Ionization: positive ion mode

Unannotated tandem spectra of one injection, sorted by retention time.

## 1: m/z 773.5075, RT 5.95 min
293.1877  100
399.2289  83
168.1023  29
400.2305  23
294.1900  22
755.4954  17
357.2756  16
712.5953  13
274.1472  12
756.4951  9

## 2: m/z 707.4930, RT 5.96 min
707.4906  100
534.5286  11
536.5422  6
645.0167  3
107.0889  3

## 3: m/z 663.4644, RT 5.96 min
663.4648  100
622.0300  11
300.2931  2
105.0696  2
661.4431  2
102.0681  2
542.2198  2
660.3674  2

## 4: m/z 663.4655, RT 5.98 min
663.4652  100
622.0291  9
142.9374  6
661.4117  4
661.4869  4
137.0610  4
506.9558  3

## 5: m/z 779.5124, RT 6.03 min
779.5120  100
357.2808  3
355.2636  2
373.2776  1

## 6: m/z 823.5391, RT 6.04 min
823.5400  100
470.3334  2
471.3439  1
255.2351  1
414.3049  1
821.5450  1

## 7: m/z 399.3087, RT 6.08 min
399.3086  100
115.9614  12
117.9596  5
311.2957  4
131.9765  3
116.9740  3
247.9365  3
133.9725  3
229.9219  2
347.9953  2

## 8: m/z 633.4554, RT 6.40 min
633.4542  100
353.2673  22
631.4488  6
199.0284  5
631.3895  4
339.2477  4
313.2712  4
283.2608  4
411.2242  3
514.3809  3

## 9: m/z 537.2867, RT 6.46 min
537.2864  100
509.2918  34
534.4366  27
510.2954  20
535.4338  11
437.2679  10
439.2627  10
142.9383  6
497.2795  5
522.2576  5

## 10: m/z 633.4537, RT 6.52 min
633.4552  100
455.3491  12
631.4003  6
307.2654  5
456.3614  5
631.3217  4
630.4423  4
177.1335  4

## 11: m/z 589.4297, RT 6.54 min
589.4299  100
587.4247  19
586.4154  17
558.0223  13
308.0278  7
586.0461  5
489.3787  5
587.2695  5
587.5456  5
145.0996  4

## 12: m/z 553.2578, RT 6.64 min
553.2549  100
550.6301  12
551.6299  4
419.1894  4
420.1820  2
119.0838  2
142.9391  1
551.3666  1
409.3589  1

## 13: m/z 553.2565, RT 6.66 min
553.2560  100
550.6310  11
419.1818  7
551.6356  5
409.3557  2
473.3494  1
142.9386  1
403.1939  1
551.2590  1
117.9672  1

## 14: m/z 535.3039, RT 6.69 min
535.3030  100
533.3789  22
311.2189  21
104.1073  10
503.3202  9
532.3661  7
247.1648  6
439.2721  6
371.1676  6
175.1482  5

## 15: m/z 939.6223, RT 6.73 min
939.6204  100
485.3618  6
293.2193  5

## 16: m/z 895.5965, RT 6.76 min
895.5979  100
485.3627  10
627.4799  5
415.1617  4
437.2108  4
226.9473  4

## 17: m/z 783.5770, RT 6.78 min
355.2640  100
283.2628  42
357.2790  27
356.2659  26
358.2809  9
693.2260  6
337.2568  5
373.2711  5
711.5334  5
730.5454  5

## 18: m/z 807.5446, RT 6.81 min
807.5424  100
805.0131  26
804.5134  23
805.5175  13
659.2929  9
806.0030  4
730.2065  4
727.2098  3
173.0793  3
581.2410  3

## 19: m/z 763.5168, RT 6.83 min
763.5182  100
760.4854  91
760.9861  85
761.4902  40
761.9868  14

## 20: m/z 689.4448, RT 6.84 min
689.4429  100
552.5400  6
355.2650  4

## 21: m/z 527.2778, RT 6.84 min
142.9396  100
195.0031  7
184.8899  7
198.9778  6
109.1009  5

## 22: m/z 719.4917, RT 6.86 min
719.4905  100
716.4599  89
716.9611  70
717.4629  42
717.9616  11
133.0870  4

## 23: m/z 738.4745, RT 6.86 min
738.4727  100
735.5223  4
177.1149  3
142.9393  2
675.4626  2
188.1045  2
736.5264  1
144.0783  1

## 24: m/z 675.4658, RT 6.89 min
672.4325  100
675.4641  76
672.9347  73
673.4360  38
673.9373  9
581.2373  6
133.0893  3

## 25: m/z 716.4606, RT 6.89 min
716.4595  100
713.5247  2
283.2614  2
548.5364  2
301.2100  2
714.5611  2
441.3338  2
714.3743  2
304.2615  1

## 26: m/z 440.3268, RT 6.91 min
440.3260  100
158.0338  22
305.2822  14
199.0730  4
315.1638  3
160.0512  3
159.0388  3
306.2861  2
186.9817  2
165.0915  2

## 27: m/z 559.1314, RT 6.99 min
559.1299  100
357.0663  7
301.2142  6
557.3725  5
557.4717  4
225.0640  4
337.2425  3
358.0689  3
301.0619  3
224.0686  3

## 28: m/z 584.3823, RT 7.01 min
584.3815  100
558.0126  4
164.9211  4
133.0887  2
527.2746  2
166.0885  1
421.2373  1
144.0793  1
581.3686  1
475.9976  1

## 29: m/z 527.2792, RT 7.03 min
142.9393  100
527.2767  29
341.3002  9
95.0874  7
525.3857  7
267.2692  6
109.1065  5
399.2778  5
160.9484  5
438.2043  4

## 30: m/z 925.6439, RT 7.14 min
922.0070  100
925.6431  95
923.0062  21
924.0162  6
327.2276  6
469.3341  4
921.6765  3

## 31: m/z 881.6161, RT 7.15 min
881.6160  100
339.2246  7
321.2117  4
879.6366  2
879.5940  2
597.4073  2
603.4719  2
879.5513  2
123.0450  2
417.3310  2

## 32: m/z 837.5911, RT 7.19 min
837.5898  100
482.3380  7
835.5799  6
454.3373  4
465.3675  3
381.3003  3

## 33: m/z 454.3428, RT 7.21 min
454.3407  100
305.2804  20
172.0493  19
151.0715  5
209.0825  4
340.3238  4
213.0919  3

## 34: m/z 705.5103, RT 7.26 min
705.5106  100
536.5420  12
534.5256  6
308.2899  6
566.5416  5
369.3553  4
703.4842  3

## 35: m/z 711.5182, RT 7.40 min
711.5180  100
337.2342  26
536.5444  13
709.4979  12
338.2373  6
537.5412  5
264.2701  5
708.0929  4
693.5590  4
709.5483  4

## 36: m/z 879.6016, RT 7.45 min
879.6000  100
877.5821  6
311.2987  1
131.0722  1

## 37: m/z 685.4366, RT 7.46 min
685.4324  100
355.2638  21
173.0979  5
279.2316  5
145.1010  4
207.1396  4
357.2789  4
682.4818  4
353.2492  4

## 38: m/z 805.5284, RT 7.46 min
805.5260  100
508.2996  9
109.1031  7
803.6121  5
803.5458  4

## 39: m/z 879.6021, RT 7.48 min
879.6006  100
877.5904  6
312.2911  2
414.3123  2
875.6470  1

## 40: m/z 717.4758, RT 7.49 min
717.4749  100
714.4751  2
714.5180  2
306.2832  2
659.4532  1
165.0873  1
451.2239  1
204.0861  1
715.5363  1
340.2467  1

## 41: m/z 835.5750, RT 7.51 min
835.5721  100
833.5586  13
286.0700  2
832.5434  2
538.5214  1

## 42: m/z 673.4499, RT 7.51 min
673.4490  100
615.4466  3
355.2608  3
616.4508  3
407.1847  3
671.4834  2
670.4627  1
669.7691  1

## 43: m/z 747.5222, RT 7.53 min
747.5224  100
312.2967  1

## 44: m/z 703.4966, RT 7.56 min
703.4965  100
702.4951  1

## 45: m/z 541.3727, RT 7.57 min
541.3690  100
539.3171  10
282.2813  9
275.1107  7
256.2610  7
203.0690  7
142.9387  6
198.9735  5

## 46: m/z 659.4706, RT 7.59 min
659.4703  100
495.2660  4
551.3261  2
607.3886  2
439.2072  1
357.2834  1
496.2725  1
136.0617  1

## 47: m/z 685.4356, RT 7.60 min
685.4351  100
357.2812  2
312.2975  1
293.2127  1
133.1055  1
683.4414  1
189.1166  1
311.2926  1
682.5800  1

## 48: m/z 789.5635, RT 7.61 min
789.5623  100
415.2825  4
397.2724  3
187.0381  1
416.2872  1
787.6001  1
398.2760  1

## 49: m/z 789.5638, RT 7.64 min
789.5629  100
415.2829  5
397.2727  4
398.2740  1
416.2862  1
787.5934  1
187.0384  1

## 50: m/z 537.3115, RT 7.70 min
537.3097  100
282.2805  22
256.2646  9
299.3096  7
195.0031  7
311.2952  7
355.0669  6
264.2698  6
340.2953  5
283.2743  5

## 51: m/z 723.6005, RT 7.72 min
685.4359  100
723.6007  41
686.4384  33
495.2677  6
551.3305  5
687.4442  4
607.3895  4
663.4570  4

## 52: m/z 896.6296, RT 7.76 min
572.5237  100
554.5160  89
573.5287  39
555.5154  34
282.2810  26
536.5054  15
537.5086  8
272.2579  7
283.2864  7
300.2899  7

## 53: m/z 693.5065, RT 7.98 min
693.5053  100
691.4975  9
690.5250  8
355.2646  5
395.2572  4
675.4913  3
690.4095  3
319.2207  2
690.6252  2
691.6373  2

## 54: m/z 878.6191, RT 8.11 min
264.2701  100
536.5034  88
518.4931  60
537.5060  36
519.4979  24
252.2691  21
265.2730  21
506.4933  21
860.6092  15
282.2802  12

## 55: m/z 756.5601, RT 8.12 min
756.5585  100
184.0761  5
719.5177  1
754.5119  1

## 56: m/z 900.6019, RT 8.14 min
900.6025  100
644.5345  2

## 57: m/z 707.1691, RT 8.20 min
707.1680  100
357.0681  8
356.0704  4
355.0690  3
299.0629  3
223.0637  3
358.0682  2
184.0741  2
283.0484  2
534.5258  2

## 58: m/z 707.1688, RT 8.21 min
707.1687  100
357.0688  6
355.0713  4
356.0727  3
299.0638  3
301.0606  2
358.0683  2
223.0652  2
361.0273  2
184.0727  2

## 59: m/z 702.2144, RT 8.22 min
355.0703  100
223.0654  46
356.0711  36
299.0625  36
359.0301  31
371.1007  31
341.0183  30
429.0910  25
281.0509  24
285.0089  23

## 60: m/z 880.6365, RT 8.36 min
538.5201  100
556.5305  66
539.5231  43
557.5317  23
284.2956  13
540.5308  8
272.2596  8
558.5402  6
266.2833  6
520.5073  6
